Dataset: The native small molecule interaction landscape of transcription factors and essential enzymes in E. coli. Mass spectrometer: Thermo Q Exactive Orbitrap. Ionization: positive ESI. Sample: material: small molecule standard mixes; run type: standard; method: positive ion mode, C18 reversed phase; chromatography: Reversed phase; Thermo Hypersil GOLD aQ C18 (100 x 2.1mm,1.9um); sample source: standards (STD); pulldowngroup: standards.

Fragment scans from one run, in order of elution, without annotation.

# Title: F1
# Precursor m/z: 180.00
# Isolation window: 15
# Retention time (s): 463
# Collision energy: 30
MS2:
51.941, 22%
95.086, 23%
116.966, 36%
119.951, 21%
123.080, 24%
130.982, 28%
132.959, 29%
149.023, 30%
159.013, 100%
163.977, 21%

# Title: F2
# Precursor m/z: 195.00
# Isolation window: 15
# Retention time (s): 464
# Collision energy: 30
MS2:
57.071, 57%
69.071, 72%
74.097, 100%
81.070, 45%
89.060, 50%
95.086, 51%
107.086, 42%
111.117, 42%
139.112, 58%
187.009, 75%

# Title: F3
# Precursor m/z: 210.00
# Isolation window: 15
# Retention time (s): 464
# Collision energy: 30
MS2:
57.071, 29%
80.948, 42%
95.050, 30%
141.000, 48%
149.023, 53%
171.014, 45%
186.969, 33%
201.024, 73%
202.964, 100%
209.117, 30%

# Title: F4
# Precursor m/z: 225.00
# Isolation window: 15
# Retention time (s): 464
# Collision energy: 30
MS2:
57.071, 15%
90.977, 100%
91.058, 24%
93.070, 15%
95.050, 19%
95.086, 17%
141.000, 16%
215.040, 25%
224.128, 18%
225.043, 14%

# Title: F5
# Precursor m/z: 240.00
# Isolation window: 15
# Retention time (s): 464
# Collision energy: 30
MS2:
57.071, 23%
58.066, 20%
81.070, 15%
91.058, 21%
95.086, 14%
223.064, 26%
237.079, 100%
237.147, 10%
238.080, 23%
239.074, 13%

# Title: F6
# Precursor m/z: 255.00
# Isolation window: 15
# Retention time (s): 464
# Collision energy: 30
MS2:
57.071, 88%
69.071, 52%
81.070, 42%
95.086, 54%
98.985, 35%
109.101, 38%
149.023, 31%
209.117, 34%
218.868, 35%
249.185, 100%

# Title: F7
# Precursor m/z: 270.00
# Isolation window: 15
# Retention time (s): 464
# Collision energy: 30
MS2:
57.071, 100%
69.071, 36%
71.086, 60%
81.070, 42%
83.086, 38%
88.076, 41%
95.086, 58%
109.102, 37%
218.868, 65%
220.885, 34%

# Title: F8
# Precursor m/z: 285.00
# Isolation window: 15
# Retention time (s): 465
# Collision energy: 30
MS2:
57.071, 75%
69.071, 52%
81.070, 51%
95.086, 58%
149.023, 70%
218.868, 68%
220.884, 54%
282.278, 91%
283.259, 45%
284.294, 100%

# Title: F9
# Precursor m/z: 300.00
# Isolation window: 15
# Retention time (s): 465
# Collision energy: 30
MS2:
57.071, 100%
69.071, 62%
81.070, 55%
90.977, 59%
91.058, 48%
95.086, 61%
218.868, 83%
225.043, 52%
299.061, 60%
299.294, 47%

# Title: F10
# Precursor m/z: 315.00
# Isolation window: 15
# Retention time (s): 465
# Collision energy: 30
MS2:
57.071, 19%
61.011, 13%
71.086, 14%
75.027, 22%
77.042, 62%
79.022, 22%
91.058, 77%
93.037, 100%
105.073, 27%
313.273, 22%

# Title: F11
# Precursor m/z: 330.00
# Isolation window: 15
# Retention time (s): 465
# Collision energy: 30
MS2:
57.071, 18%
75.027, 36%
77.042, 11%
91.058, 12%
93.037, 100%
98.984, 12%
325.292, 38%
326.296, 13%
327.079, 12%
328.340, 18%

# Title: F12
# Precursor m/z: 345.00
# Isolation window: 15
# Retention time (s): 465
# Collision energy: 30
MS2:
59.032, 40%
61.011, 29%
73.047, 27%
75.027, 52%
77.042, 61%
91.058, 60%
93.037, 66%
105.073, 20%
329.323, 100%
330.326, 29%

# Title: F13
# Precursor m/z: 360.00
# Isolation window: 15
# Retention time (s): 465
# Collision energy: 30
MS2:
57.071, 31%
69.071, 16%
71.086, 26%
90.977, 20%
93.037, 64%
95.086, 25%
109.101, 17%
341.305, 26%
353.266, 100%
354.269, 28%

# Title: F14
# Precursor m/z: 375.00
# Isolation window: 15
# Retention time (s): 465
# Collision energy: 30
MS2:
57.071, 24%
61.011, 21%
75.027, 37%
77.042, 74%
91.058, 91%
93.037, 100%
167.055, 36%
329.323, 46%
343.339, 47%
357.355, 30%

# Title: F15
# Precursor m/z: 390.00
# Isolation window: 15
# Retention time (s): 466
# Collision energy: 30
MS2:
57.071, 19%
69.071, 10%
71.086, 24%
93.037, 12%
95.086, 10%
107.053, 17%
149.023, 100%
167.034, 17%
167.055, 12%
197.201, 17%

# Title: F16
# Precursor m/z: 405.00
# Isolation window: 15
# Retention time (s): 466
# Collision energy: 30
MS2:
57.071, 29%
69.071, 23%
71.086, 18%
80.948, 33%
93.037, 44%
95.086, 22%
107.053, 99%
109.101, 21%
399.349, 100%
400.350, 44%

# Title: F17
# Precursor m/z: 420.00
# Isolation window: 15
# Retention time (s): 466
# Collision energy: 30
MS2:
57.071, 69%
71.086, 96%
80.948, 35%
85.102, 54%
95.086, 24%
107.053, 32%
119.086, 100%
149.023, 89%
237.079, 32%
413.267, 49%

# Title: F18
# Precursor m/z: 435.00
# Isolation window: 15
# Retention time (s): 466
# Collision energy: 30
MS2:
57.071, 53%
69.070, 48%
80.948, 76%
89.060, 93%
90.977, 100%
95.086, 55%
109.101, 47%
226.951, 70%
239.148, 83%
429.319, 46%

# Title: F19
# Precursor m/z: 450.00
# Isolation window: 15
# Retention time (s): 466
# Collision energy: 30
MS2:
57.071, 82%
64.978, 55%
71.086, 48%
80.948, 77%
89.060, 84%
91.058, 58%
149.023, 100%
239.095, 58%
239.150, 66%
443.335, 47%

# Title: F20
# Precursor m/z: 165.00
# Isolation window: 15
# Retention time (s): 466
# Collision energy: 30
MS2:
72.045, 25%
89.071, 34%
104.964, 28%
109.065, 38%
122.974, 27%
123.081, 27%
132.959, 52%
157.018, 24%
163.039, 37%
163.112, 100%

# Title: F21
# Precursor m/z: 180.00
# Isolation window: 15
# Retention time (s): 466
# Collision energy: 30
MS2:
95.086, 25%
116.966, 34%
119.951, 23%
123.081, 29%
130.982, 30%
132.959, 33%
144.997, 21%
149.023, 29%
159.013, 100%
163.977, 27%

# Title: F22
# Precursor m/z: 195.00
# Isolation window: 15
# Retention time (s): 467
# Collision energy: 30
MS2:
57.071, 52%
69.071, 66%
74.097, 100%
81.070, 43%
89.060, 45%
95.049, 38%
95.086, 47%
139.112, 61%
156.998, 39%
187.009, 73%

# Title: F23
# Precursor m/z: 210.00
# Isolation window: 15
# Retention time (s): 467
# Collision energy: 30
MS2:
57.071, 33%
80.948, 49%
95.086, 34%
141.000, 47%
149.023, 60%
171.014, 49%
186.969, 35%
201.024, 74%
202.964, 100%
209.153, 28%

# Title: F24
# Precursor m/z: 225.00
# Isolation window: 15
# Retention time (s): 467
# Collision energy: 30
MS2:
90.977, 100%
91.058, 21%
93.070, 19%
95.050, 21%
95.086, 18%
141.000, 20%
185.030, 19%
215.040, 27%
224.128, 17%
225.043, 22%

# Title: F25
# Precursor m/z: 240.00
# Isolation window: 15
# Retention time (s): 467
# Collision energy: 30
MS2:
57.071, 27%
58.066, 30%
81.070, 17%
91.058, 18%
95.086, 13%
223.063, 28%
235.169, 14%
237.079, 100%
238.080, 24%
239.073, 14%

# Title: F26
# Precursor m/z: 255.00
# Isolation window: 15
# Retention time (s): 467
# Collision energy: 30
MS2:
55.055, 30%
57.071, 87%
69.071, 43%
81.070, 46%
83.086, 37%
95.086, 45%
98.985, 35%
109.101, 37%
149.023, 35%
249.185, 100%

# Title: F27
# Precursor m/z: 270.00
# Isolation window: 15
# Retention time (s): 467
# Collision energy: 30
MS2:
57.071, 100%
69.071, 47%
71.086, 58%
81.070, 48%
83.086, 47%
88.076, 49%
95.086, 62%
109.101, 52%
218.868, 74%
220.884, 47%

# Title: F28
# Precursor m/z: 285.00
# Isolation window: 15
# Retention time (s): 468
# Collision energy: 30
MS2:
57.071, 69%
69.071, 56%
81.070, 57%
95.086, 54%
149.023, 70%
218.868, 69%
220.884, 55%
282.278, 83%
283.259, 46%
284.295, 100%

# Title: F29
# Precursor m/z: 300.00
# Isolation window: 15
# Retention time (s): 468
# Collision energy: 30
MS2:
57.071, 86%
69.071, 54%
80.948, 41%
81.070, 46%
83.086, 37%
90.977, 62%
95.086, 60%
109.101, 40%
218.868, 100%
299.293, 40%

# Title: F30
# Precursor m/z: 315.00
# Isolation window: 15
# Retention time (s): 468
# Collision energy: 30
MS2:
57.071, 22%
59.032, 23%
61.011, 21%
75.027, 33%
77.042, 81%
79.022, 27%
91.058, 82%
93.037, 100%
105.073, 25%
313.274, 22%
